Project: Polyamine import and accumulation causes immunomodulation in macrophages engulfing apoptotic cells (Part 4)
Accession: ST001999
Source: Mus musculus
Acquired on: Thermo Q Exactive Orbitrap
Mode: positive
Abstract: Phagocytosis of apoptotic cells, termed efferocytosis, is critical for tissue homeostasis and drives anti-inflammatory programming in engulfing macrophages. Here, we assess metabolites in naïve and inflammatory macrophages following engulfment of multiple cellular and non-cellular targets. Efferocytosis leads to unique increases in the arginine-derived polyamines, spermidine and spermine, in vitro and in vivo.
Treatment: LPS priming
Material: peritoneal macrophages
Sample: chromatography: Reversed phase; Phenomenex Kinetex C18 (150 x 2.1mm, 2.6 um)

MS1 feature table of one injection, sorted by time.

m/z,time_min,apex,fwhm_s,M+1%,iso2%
135.053,0.61,7.6e5,3,-,-
567.389,0.61,7.3e5,1,-,-
937.808,0.61,5.9e5,1,-,-
673.847,0.61,4.3e5,1,-,-
775.826,0.61,3.5e5,1,-,-
741.833,0.61,3.3e5,1,-,-
193.131,0.61,2.9e5,3,-,-
809.821,0.61,2.6e5,1,-,-
945.796,0.61,2.4e5,1,-,-
173.078,0.61,2.3e5,2,-,-
138.052,0.61,1.8e5,2,-,-
70.540,0.61,1.8e5,1,-,-
635.376,0.62,1.4e6,1,-,-
703.363,0.62,1.4e6,1,-,-
737.357,0.62,1.3e6,1,-,-
70.541,0.62,1.3e6,1,-,-
880.817,0.62,1.3e6,1,-,-
854.810,0.62,1.2e6,1,-,-
78.095,0.62,1.2e6,1,-,-
532.894,0.62,1.1e6,1,-,-
601.382,0.62,1.1e6,1,-,-
839.338,0.62,9.6e5,1,-,-
873.332,0.62,9.3e5,1,-,-
907.325,0.62,8.8e5,1,141,-
922.798,0.62,8.5e5,1,-,-
574.874,0.62,8.0e5,1,-,-
180.063,0.62,8.0e5,3,-,-
115.037,0.62,6.6e5,3,-,-
140.068,0.62,4.4e5,3,-,-
182.079,0.62,3.4e5,4,-,-
540.882,0.62,2.8e5,1,-,-
140.032,0.62,2.7e5,3,-,-
106.038,0.62,2.4e5,3,-,-
181.083,0.62,1.7e5,1,-,-
168.063,0.62,1.4e5,2,-,-
258.899,0.62,8.8e5,2,-,-
833.821,0.62,8.2e5,1,-,-
867.816,0.62,6.6e5,1,-,-
166.047,0.62,4.5e5,3,-,-
312.910,0.62,3.9e5,2,-,-
969.797,0.62,3.9e5,1,-,-
436.878,0.63,1.4e6,1,-,-
762.818,0.63,1.4e6,2,-,-
368.891,0.63,1.4e6,1,-,-
504.867,0.63,1.1e6,2,-,-
322.886,0.63,1.1e6,1,-,-
254.899,0.63,9.9e5,1,-,-
830.806,0.63,8.2e5,1,-,-
278.922,0.63,6.8e5,2,-,-
122.925,0.63,6.3e5,2,-,-
108.949,0.63,3.3e5,2,-,-
199.990,0.63,2.8e5,2,-,-
154.047,0.63,2.8e5,3,-,-
125.032,0.63,2.5e5,3,-,-
82.027,0.63,9.3e5,3,-,-
698.777,0.63,7.1e5,2,-,-
65.020,0.63,6.4e5,3,-,-
79.990,0.63,3.5e5,2,-,-
248.891,0.63,3.5e5,1,-,-
290.875,0.64,1.4e6,1,-,-
112.896,0.64,1.2e6,1,-,-
121.975,0.64,9.7e5,2,-,-
246.867,0.64,3.8e5,1,-,-
78.032,0.64,2.5e5,3,-,-
244.870,0.64,1.1e6,2,-,-
221.024,0.64,8.9e5,1,-,-
135.003,0.64,8.2e5,1,-,-
169.986,0.64,7.3e5,1,-,-
268.893,0.64,7.2e5,4,-,-
148.004,0.64,7.1e5,1,-,-
438.728,0.64,6.3e5,1,-,-
302.828,0.64,5.3e5,1,-,-
204.922,0.64,4.6e5,2,-,-
123.971,0.64,3.5e5,1,-,-
365.104,0.64,3.1e5,1,-,-
272.794,0.65,1.4e6,2,-,-
430.696,0.65,1.3e6,1,-,-
380.921,0.65,1.2e6,1,-,-
148.060,0.65,1.2e6,1,-,-
432.693,0.65,1.2e6,1,-,-
370.740,0.65,1.2e6,3,-,-
270.797,0.65,9.7e5,2,-,-
212.839,0.65,9.4e5,2,-,-
214.836,0.65,9.2e5,1,-,-
142.901,0.65,8.4e5,4,-,-
376.731,0.65,7.2e5,3,-,-
552.799,0.65,7.2e5,2,-,-
490.651,0.65,6.7e5,1,-,-
388.711,0.65,6.7e5,1,-,-
488.653,0.65,6.6e5,1,-,-
434.886,0.65,6.6e5,1,-,-
434.690,0.65,5.8e5,1,-,-
554.796,0.65,5.7e5,2,-,-
154.880,0.65,5.6e5,2,-,-
130.050,0.65,5.5e5,3,-,-
334.943,0.65,5.4e5,1,-,-
390.708,0.65,5.3e5,1,-,-
394.898,0.65,4.7e5,1,-,-
612.756,0.65,4.5e5,1,-,-
610.758,0.65,4.3e5,1,-,-
492.648,0.65,4.1e5,1,-,-
548.609,0.65,4.1e5,1,-,-
446.669,0.65,4.0e5,1,-,-
392.901,0.65,4.0e5,1,-,-
156.877,0.65,3.9e5,1,-,-
438.880,0.65,3.9e5,2,-,-
460.909,0.65,3.8e5,1,-,-
336.940,0.65,3.7e5,1,-,-
386.714,0.65,3.4e5,1,-,-
550.606,0.65,3.2e5,1,-,-
668.716,0.65,3.2e5,1,-,-
192.024,0.65,3.1e5,1,-,-
546.612,0.65,3.0e5,1,-,-
518.868,0.65,2.9e5,1,-,-
506.625,0.65,2.9e5,1,-,-
164.922,0.65,2.5e5,1,-,-
392.705,0.65,2.5e5,1,-,-
520.864,0.65,2.4e5,3,-,-
572.636,0.65,2.3e5,3,-,-
438.927,0.65,1.3e6,1,-,-
556.842,0.65,7.6e5,1,-,-
440.924,0.65,7.4e5,1,-,-
496.886,0.65,6.7e5,1,-,-
554.845,0.65,6.3e5,1,-,-
498.883,0.65,6.2e5,1,-,-
442.969,0.65,4.7e5,5,-,-
198.097,0.65,4.5e5,1,-,-
85.029,0.65,3.5e5,3,-,-
145.049,0.65,3.4e5,1,-,-
500.927,0.65,3.3e5,3,-,-
558.886,0.65,2.6e5,4,-,-
574.633,0.65,2.4e5,3,-,-
616.845,0.65,2.0e5,3,-,-
618.842,0.65,1.9e5,4,-,-
518.672,0.65,1.6e5,3,-,-
448.714,0.65,1.3e5,3,-,-
75.058,0.66,2.5e5,2,-,-
532.649,0.66,1.3e5,2,-,-
93.055,0.66,1.1e5,1,-,-
146.117,0.66,1.0e6,1,-,-
153.139,0.67,1.3e6,1,-,-
118.123,0.67,1.1e6,1,-,-
308.090,0.67,9.4e5,1,-,-
124.087,0.67,8.2e5,7,-,-
86.097,0.67,7.9e5,1,-,-
121.040,0.67,6.3e5,1,-,-
208.133,0.67,6.2e5,1,-,-
129.052,0.67,6.1e5,1,-,-
160.133,0.67,5.5e5,1,-,-
134.118,0.67,5.3e5,1,-,-
222.112,0.67,4.5e5,1,-,-
123.081,0.67,4.5e5,1,-,-
330.072,0.67,4.2e5,1,-,-
89.072,0.67,4.1e5,2,-,-
190.155,0.67,3.6e5,1,-,-
182.902,0.67,3.5e5,4,-,-
189.073,0.67,2.8e5,1,-,-
268.103,0.67,2.5e5,1,-,-
166.097,0.67,2.5e5,2,-,-
123.092,0.67,2.3e5,2,-,-
148.043,0.67,2.1e5,1,-,-
158.154,0.67,2.0e5,2,-,-
157.097,0.67,1.5e5,7,-,-
102.128,0.67,1.4e5,3,-,-
540.701,0.67,1.0e5,2,-,-
398.760,0.67,1.3e6,4,-,-
217.104,0.67,1.3e6,3,-,-
120.966,0.67,1.2e6,7,-,-
238.862,0.67,1.1e6,5,-,-
376.779,0.67,1.1e6,4,-,-
396.763,0.67,9.8e5,3,-,-
400.805,0.67,9.7e5,4,-,-
456.719,0.67,9.5e5,3,-,-
296.820,0.67,9.0e5,4,-,-
434.737,0.67,8.4e5,3,-,-
374.782,0.67,8.2e5,4,-,-
173.078,0.67,7.4e5,2,-,-
202.903,0.67,7.2e5,5,-,-
402.802,0.67,6.5e5,4,-,-
454.722,0.67,6.2e5,3,-,-
458.716,0.67,6.1e5,3,-,-
496.737,0.67,5.9e5,3,-,-
400.757,0.67,5.9e5,3,-,-
276.836,0.67,5.8e5,4,-,-
298.817,0.67,5.8e5,4,-,-
518.719,0.67,5.5e5,3,-,-
436.734,0.67,5.4e5,3,-,-
342.799,0.67,5.3e5,4,-,-
460.760,0.67,5.2e5,3,-,-
378.775,0.67,5.2e5,3,-,-
458.763,0.67,5.1e5,3,-,-
284.841,0.67,4.8e5,4,-,-
158.964,0.67,4.3e5,2,-,-
354.779,0.67,4.3e5,4,-,-
514.678,0.67,4.3e5,3,-,-
356.776,0.67,4.2e5,3,-,-
494.740,0.67,4.2e5,3,-,-
240.859,0.67,4.0e5,5,-,-
516.675,0.67,3.9e5,3,-,-
576.677,0.67,3.8e5,3,-,-
